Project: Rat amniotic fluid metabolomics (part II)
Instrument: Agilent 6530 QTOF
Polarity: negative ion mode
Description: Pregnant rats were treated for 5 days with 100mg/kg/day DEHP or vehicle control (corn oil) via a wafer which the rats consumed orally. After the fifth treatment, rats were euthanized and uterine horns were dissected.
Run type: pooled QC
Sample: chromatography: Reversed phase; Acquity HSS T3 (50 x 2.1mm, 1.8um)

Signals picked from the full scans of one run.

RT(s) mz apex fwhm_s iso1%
1371 799.396 1.2e3 5 -
1371 687.415 1.1e3 4 -
1371 511.136 1.0e3 6 -
1371 793.374 1.0e3 5 -
1372 521.165 3.3e3 6 -
1372 442.166 2.4e3 5 -
1372 397.130 1.6e3 5 -
1372 387.102 1.4e3 6 -
1372 527.184 1.2e3 3 -
1372 590.505 1.2e3 6 -
1372 407.168 1.0e3 4 -
1372 483.182 9.5e2 11 -
1372 589.158 1.5e3 9 -
1372 394.292 1.4e3 3 -
1372 651.126 1.0e3 3 -
1372 473.153 1.0e3 6 -
1373 651.537 2.5e3 3 48
1373 443.158 2.1e3 6 -
1373 463.284 9.3e2 3 -
1373 373.236 3.0e3 3 -
1373 101.024 2.6e3 4 -
1373 512.195 1.3e3 6 -
1373 504.173 1.2e3 6 -
1373 503.185 1.1e3 4 -
1373 518.154 1.1e3 5 -
1373 378.917 1.1e3 5 -
1374 267.232 2.7e3 3 -
1374 559.469 2.0e3 3 -
1374 435.183 2.0e3 3 42
1374 613.525 1.4e3 3 -
1374 629.388 1.3e3 4 -
1374 541.162 1.3e3 2 -
1374 621.437 1.3e3 3 -
1374 689.435 1.3e3 4 -
1374 641.414 1.2e3 3 -
1374 553.198 1.1e3 3 -
1374 517.136 1.0e3 3 -
1374 423.249 1.0e3 3 -
1375 382.178 4.5e3 3 -
1375 690.453 4.4e3 3 55
